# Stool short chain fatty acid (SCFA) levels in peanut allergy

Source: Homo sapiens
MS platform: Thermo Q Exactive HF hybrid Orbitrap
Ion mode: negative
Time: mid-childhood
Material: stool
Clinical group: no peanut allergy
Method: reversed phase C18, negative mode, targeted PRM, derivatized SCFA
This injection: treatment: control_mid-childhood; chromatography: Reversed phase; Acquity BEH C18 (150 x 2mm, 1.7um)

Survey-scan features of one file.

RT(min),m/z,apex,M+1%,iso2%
10.44,327.218,1.3e4,-,-
10.44,256.937,6.4e3,-,-
10.44,484.221,3.1e4,26,-
10.44,339.912,9.6e3,-,-
10.44,438.216,7.3e3,-,-
10.44,355.862,5.9e3,-,-
10.45,237.908,5.2e3,-,-
10.45,397.117,8.1e3,-,-
10.46,219.931,5.2e3,-,-
10.46,277.185,3.1e4,-,-
10.47,232.945,5.4e3,-,-
10.47,447.128,1.2e4,-,-
10.47,221.082,1.0e4,-,-
10.47,363.889,5.4e3,-,-
10.48,164.897,5.5e3,-,-
10.48,385.880,5.2e3,-,-
10.48,329.090,7.4e3,-,-
10.48,411.855,6.1e3,-,-
10.48,228.960,5.1e3,-,-
10.49,389.892,5.9e3,-,-
10.50,339.911,8.0e3,-,-
10.50,365.890,6.6e3,-,-
10.50,194.966,5.3e3,-,-
10.50,216.937,5.2e3,-,-
10.51,325.149,9.1e3,-,-
10.51,174.914,1.7e4,-,-
10.51,212.020,5.2e3,-,-
10.52,329.234,7.0e3,-,-
10.52,278.188,5.8e3,-,-
10.53,290.950,5.1e3,-,-
10.53,168.030,5.3e3,-,-
10.54,313.149,1.2e4,-,-
10.54,261.189,7.3e3,-,-
10.54,366.931,5.1e3,-,-
10.54,201.113,6.5e3,-,-
10.55,174.916,1.3e4,-,-
10.56,235.864,8.7e3,-,-
10.56,311.852,5.4e3,-,-
10.56,252.884,5.1e3,-,-
10.56,457.185,2.5e4,26,-
10.56,493.162,7.2e3,-,-
10.57,339.912,7.2e3,-,-
10.57,171.019,6.2e3,-,-
10.57,225.916,6.0e3,-,-
10.57,346.178,5.9e3,-,-
10.57,277.907,5.7e3,-,-
10.58,174.997,2.1e4,-,-
10.58,181.016,9.6e3,-,-
10.58,362.173,7.7e3,-,-
10.59,283.101,1.8e4,-,-
10.59,235.990,1.4e4,-,-
10.60,432.153,8.3e3,-,-
10.60,435.172,8.3e3,-,-
10.60,313.116,5.6e3,-,-
10.60,257.820,5.2e3,-,-
10.60,270.089,1.3e4,-,-
10.60,408.153,6.0e3,-,-
10.60,344.980,5.5e3,-,-
10.61,290.198,1.9e4,25,-
10.61,305.119,1.0e4,-,-
10.61,375.845,5.1e3,-,-
10.61,227.129,3.2e4,16,-
10.61,351.125,2.0e4,24,-
10.61,339.911,8.0e3,-,-
10.61,317.893,5.3e3,-,-
10.62,196.947,7.1e3,-,-
10.62,300.920,6.9e3,-,-
10.62,308.908,5.2e3,-,-
10.63,226.997,3.3e4,-,-
10.63,496.322,1.2e4,-,-
10.63,329.234,1.0e4,-,-
10.63,315.058,8.4e3,-,-
10.63,297.048,8.2e3,-,-
10.63,327.192,5.6e3,-,-
10.65,325.116,1.5e4,-,-
10.65,298.097,9.5e3,-,-
10.65,398.098,6.0e3,-,-
10.66,352.092,2.0e4,-,-
10.66,380.995,1.5e4,-,-
10.66,382.993,1.3e4,-,-
10.66,242.875,1.0e4,-,-
10.66,285.102,9.0e3,-,-
10.67,174.914,1.7e4,-,-
10.67,235.862,1.1e4,-,-
10.67,285.993,5.4e3,-,-
10.67,330.110,1.1e4,-,-
10.68,339.912,7.7e3,-,-
10.68,196.946,6.2e3,-,-
10.68,260.183,6.0e3,-,-
10.69,414.151,1.1e4,-,-
10.69,274.961,5.7e3,-,-
10.69,365.890,5.3e3,-,-
10.69,236.104,5.2e3,-,-
10.70,339.912,6.7e3,-,-
10.70,278.971,5.1e3,-,-
10.71,218.057,5.3e3,-,-
10.71,174.997,1.8e4,-,-
10.71,235.991,1.2e4,-,-
10.71,152.022,7.1e3,-,-
10.72,255.151,2.5e4,12,-
10.72,181.016,8.4e3,-,-
10.72,222.886,5.4e3,-,-
10.72,366.931,5.8e3,-,-
10.73,215.010,1.8e4,-,-
10.74,220.913,5.1e3,-,-
10.74,422.184,1.9e4,-,-
10.75,339.912,8.5e3,-,-
10.75,334.912,5.2e3,-,-
10.75,415.867,5.2e3,-,-
10.75,313.116,2.0e4,-,-
10.76,174.914,1.9e4,-,-
10.76,286.097,1.2e4,-,-
10.76,315.182,1.0e4,-,-
10.76,370.161,6.5e3,-,-
10.76,391.898,5.1e3,-,-
10.76,339.912,6.8e3,-,-
10.77,180.930,9.1e3,-,-
10.77,482.108,7.7e3,-,-
10.77,416.167,6.3e3,-,-
10.77,235.862,1.2e4,-,-
10.78,413.148,1.1e4,-,-
10.78,367.142,6.0e3,-,-
10.78,200.079,8.5e3,-,-
10.79,329.234,5.2e3,-,-
10.80,326.134,8.1e3,-,-
10.80,174.997,1.6e4,-,-
10.80,181.017,7.5e3,-,-
10.80,389.130,6.4e3,-,-
10.81,372.140,1.1e4,-,-
10.82,174.915,1.8e4,-,-
10.82,369.121,1.4e4,19,-
10.82,483.334,8.9e3,-,-
10.83,374.209,3.0e4,26,-
10.83,437.205,9.9e3,-,-
10.83,386.112,9.7e3,-,-
10.83,339.912,9.5e3,-,-
10.83,173.944,5.1e3,-,-
10.83,174.997,1.6e4,-,-
10.83,343.080,1.3e4,-,-
10.83,323.115,1.0e4,-,-
10.84,188.035,7.3e3,-,-
10.84,341.065,6.0e3,-,-
10.85,226.997,3.2e4,-,-
10.85,299.064,1.5e4,-,-
10.85,272.045,1.3e4,-,-
10.85,266.948,1.1e4,-,-
10.85,339.912,9.0e3,-,-
10.85,237.945,6.5e3,-,-
10.85,348.860,5.7e3,-,-
10.86,365.890,6.7e3,-,-
10.86,221.950,7.2e3,-,-
10.86,187.134,1.8e4,-,-
10.86,351.125,6.9e3,-,-
10.87,356.230,1.8e4,-,-
10.87,194.090,5.7e3,-,-
10.88,314.111,1.3e4,-,-
10.88,305.119,5.2e3,-,-
10.88,341.130,1.8e4,-,-
10.88,422.184,1.7e4,-,-
10.89,358.245,1.3e4,-,-
10.89,464.277,7.0e3,-,-
10.89,196.947,7.4e3,-,-
10.90,481.043,7.2e3,-,-
10.91,275.115,1.8e4,-,-
10.91,265.143,2.2e4,-,-
10.91,321.121,1.9e4,-,-
10.91,333.130,5.6e3,-,-
10.92,338.111,6.6e3,-,-
10.94,333.137,8.9e3,-,-
10.94,339.912,8.0e3,-,-
10.94,366.888,5.6e3,-,-
10.96,269.053,1.0e4,-,-
10.96,361.064,6.1e3,-,-
10.97,339.912,8.0e3,-,-
10.97,297.048,5.3e3,-,-
10.97,226.997,2.9e4,-,-
10.97,213.056,7.7e3,-,-
10.98,284.172,1.1e4,-,-
